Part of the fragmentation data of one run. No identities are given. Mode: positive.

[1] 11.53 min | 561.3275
<mass_to_charge>53.917 204.058 216.924 225.119 226.954 308.296 309.333 310.319 351.001 371.136 394.162 399.246 443.326 451.302 515.326 559.386 559.522 561.329</mass_to_charge>
<I>100 115 100 104 174 106 104 129 104 100 108 112 102 121 168 853 371 999</I>

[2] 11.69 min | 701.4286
<mass_to_charge>88.050 115.073 158.966 186.126 248.845 261.161 292.012 365.008 393.055 485.334 547.131 556.982 676.443 681.966 685.584 698.444 698.953 701.432</mass_to_charge>
<I>112 198 100 103 87 83 100 84 83 92 92 109 84 95 87 190 103 999</I>

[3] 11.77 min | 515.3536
<mass_to_charge>148.040 175.033 199.138 256.256 283.259 349.216 369.217 381.794 397.113 403.320 429.243 444.772 467.240 470.339 471.283 473.374 513.432 515.354</mass_to_charge>
<I>102 120 149 102 120 146 122 115 109 102 155 149 102 104 166 115 191 999</I>

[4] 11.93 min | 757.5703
<mass_to_charge>90.978 152.044 176.063 216.925 226.954 248.944 254.980 275.146 284.960 423.270 439.204 452.928 487.810 500.328 572.950 645.449 669.006 757.575</mass_to_charge>
<I>165 172 143 250 317 148 148 150 165 165 198 136 131 141 129 195 134 999</I>

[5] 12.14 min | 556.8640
<mass_to_charge>90.978 119.090 158.968 170.084 176.068 183.226 216.927 216.974 226.951 261.189 288.144 319.016 352.895 403.025 497.244 523.487 553.436 554.878</mass_to_charge>
<I>397 397 364 390 404 410 999 417 919 470 397 351 490 357 357 423 370 503</I>

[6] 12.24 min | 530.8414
<mass_to_charge>90.975 132.988 139.039 158.964 177.056 200.952 203.032 226.949 258.905 269.983 273.243 305.199 306.886 329.171 333.941 354.988 404.296 530.842</mass_to_charge>
<I>117 123 107 289 144 113 117 999 111 107 117 109 107 105 105 137 135 101</I>

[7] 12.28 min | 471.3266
<mass_to_charge>105.006 107.964 118.071 135.004 148.938 160.033 163.911 172.115 176.069 184.896 189.008 226.210 296.988 430.953 431.175 469.247 469.307 471.326</mass_to_charge>
<I>117 105 107 153 107 137 102 102 100 119 135 102 92 90 94 105 113 999</I>

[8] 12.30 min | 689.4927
<mass_to_charge>117.097 133.090 175.029 216.922 249.070 271.257 288.883 291.118 315.991 352.900 374.948 386.948 458.721 577.376 578.374 686.452 687.433 689.492</mass_to_charge>
<I>159 125 143 206 125 148 154 127 136 148 125 132 145 172 136 188 125 999</I>

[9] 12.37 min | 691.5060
<mass_to_charge>87.042 176.064 184.107 216.922 226.950 252.845 252.877 352.889 358.058 404.232 470.378 484.849 577.363 579.376 580.386 628.990 689.493 691.502</mass_to_charge>
<I>108 196 119 257 283 115 112 115 108 113 115 117 227 220 120 151 442 999</I>

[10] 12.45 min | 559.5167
<mass_to_charge>120.987 132.098 158.967 177.096 212.803 216.921 217.973 226.950 258.963 284.909 341.236 352.804 352.903 420.896 447.150 493.026 557.433 559.517</mass_to_charge>
<I>235 247 433 324 247 404 239 683 263 283 239 433 356 352 239 340 235 999</I>

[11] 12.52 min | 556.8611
<mass_to_charge>145.090 150.945 158.967 216.923 218.921 219.982 226.951 284.913 284.956 286.989 294.965 352.796 354.886 355.081 383.000 389.160 530.351 553.400</mass_to_charge>
<I>259 247 321 411 239 282 999 290 223 364 325 274 219 259 231 270 341 298</I>

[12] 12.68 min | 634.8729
<mass_to_charge>90.974 158.964 166.210 179.101 216.923 216.942 226.952 246.083 286.991 302.820 344.823 354.971 362.926 391.148 495.440 617.480 631.397 632.408</mass_to_charge>
<I>143 476 139 134 264 160 999 176 134 125 162 176 240 132 176 141 157 146</I>

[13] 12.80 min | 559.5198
<mass_to_charge>90.977 139.077 152.149 176.064 177.047 183.067 204.923 226.949 282.075 314.304 357.217 448.472 469.320 495.272 515.336 536.363 556.502 559.521</mass_to_charge>
<I>191 344 163 270 184 178 191 292 160 178 209 178 166 175 181 178 175 999</I>

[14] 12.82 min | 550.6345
<mass_to_charge>87.051 91.057 107.976 133.088 176.078 178.920 197.132 210.058 313.185 332.892 346.895 366.354 448.226 471.327 486.142 513.377 548.189 550.635</mass_to_charge>
<I>165 139 132 169 127 132 120 134 118 167 125 118 120 118 155 132 141 999</I>

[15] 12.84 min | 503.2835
<mass_to_charge>113.991 131.081 157.083 162.050 175.037 199.143 233.086 252.877 253.877 269.198 269.958 277.073 371.063 399.238 419.235 458.276 501.338 503.281</mass_to_charge>
<I>144 201 121 207 128 144 265 147 134 163 128 121 207 160 140 361 201 999</I>

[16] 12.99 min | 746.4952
<mass_to_charge>83.062 125.097 262.189 494.184 495.271 495.374 521.317 551.333 552.336 607.395 608.395 609.397 609.960 663.455 664.460 665.474 744.145 744.832</mass_to_charge>
<I>178 173 149 156 836 146 216 949 170 737 348 183 166 999 610 149 190 154</I>

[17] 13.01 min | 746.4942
<mass_to_charge>83.068 84.046 84.082 86.101 384.148 439.199 495.270 496.270 551.334 551.406 552.335 553.341 607.398 608.395 609.405 663.459 664.463 665.536</mass_to_charge>
<I>126 208 204 126 128 203 652 272 842 133 182 146 999 742 211 960 589 150</I>

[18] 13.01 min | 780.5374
<mass_to_charge>116.111 118.088 121.911 175.126 258.165 284.994 309.700 487.034 495.268 551.331 552.336 607.396 608.397 609.396 663.456 664.460 665.460 733.229</mass_to_charge>
<I>147 312 151 135 147 144 144 140 280 736 332 882 458 135 999 770 167 154</I>

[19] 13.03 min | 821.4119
<mass_to_charge>56.082 156.120 156.139 158.104 218.158 218.922 270.988 334.131 406.792 414.870 488.847 525.935 638.441 685.440 685.524 685.582 686.440 687.445</mass_to_charge>
<I>50 43 88 59 61 41 59 43 43 43 43 45 41 999 61 49 487 199</I>

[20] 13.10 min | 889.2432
<mass_to_charge>158.935 176.033 216.894 226.181 226.910 229.028 229.104 310.769 311.982 351.873 376.889 452.789 516.878 663.337 682.695 685.308 686.314 739.944</mass_to_charge>
<I>447 119 117 131 999 229 239 112 112 122 157 150 129 110 112 161 112 131</I>

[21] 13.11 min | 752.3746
<mass_to_charge>91.082 216.888 233.130 290.981 378.763 404.074 495.179 496.189 516.372 528.718 551.240 552.244 589.423 609.290 663.338 670.529 685.316 686.316</mass_to_charge>
<I>92 175 119 94 108 110 296 99 103 118 192 199 92 142 302 118 999 482</I>

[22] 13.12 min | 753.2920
<mass_to_charge>90.079 117.073 226.913 420.802 439.139 470.306 495.188 496.172 551.081 551.240 607.284 607.343 608.288 663.330 664.348 685.315 686.317 749.358</mass_to_charge>
<I>272 134 246 166 132 138 205 171 148 177 445 195 154 311 254 999 595 160</I>

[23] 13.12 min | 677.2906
<mass_to_charge>383.078 439.130 440.144 495.180 495.248 496.183 496.241 548.922 550.213 551.233 552.236 607.287 607.381 608.287 608.372 663.339 664.343 677.289</mass_to_charge>
<I>44 85 28 639 31 215 27 22 31 999 225 918 24 273 29 592 141 75</I>

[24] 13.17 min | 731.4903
<mass_to_charge>153.151 226.952 231.268 302.181 320.866 321.855 445.872 571.940 655.081 685.434 685.498 686.311 686.438 687.442 688.447 689.444 726.550 727.542</mass_to_charge>
<I>34 79 32 33 64 52 37 39 32 116 34 35 999 788 155 67 33 38</I>

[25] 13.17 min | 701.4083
<mass_to_charge>90.978 92.975 108.084 117.095 158.964 164.021 226.950 227.956 294.937 360.900 362.925 430.912 431.388 496.820 563.499 685.449 698.957 701.413</mass_to_charge>
<I>212 125 118 104 273 122 999 219 116 111 182 125 122 104 210 118 123 255</I>

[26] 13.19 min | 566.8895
<mass_to_charge>68.960 90.975 107.969 149.017 158.965 226.882 226.951 226.998 227.959 228.949 235.935 264.811 281.300 284.288 294.948 362.923 501.274 501.777</mass_to_charge>
<I>85 207 63 69 652 75 999 69 64 148 70 85 71 68 104 172 88 65</I>

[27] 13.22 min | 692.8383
<mass_to_charge>83.086 109.104 115.911 121.114 158.963 216.924 226.952 227.957 282.280 352.898 420.879 469.079 490.875 495.263 551.331 551.502 552.510 607.389</mass_to_charge>
<I>138 116 119 128 145 579 999 152 179 338 166 121 131 248 250 556 136 195</I>

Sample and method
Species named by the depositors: Homo sapiens
Acquired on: maXis
Preparation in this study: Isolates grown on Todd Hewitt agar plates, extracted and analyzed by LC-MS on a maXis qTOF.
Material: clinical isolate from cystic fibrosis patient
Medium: Todd Hewitt agar
Study: CF Strains Todd Hewitt Agar
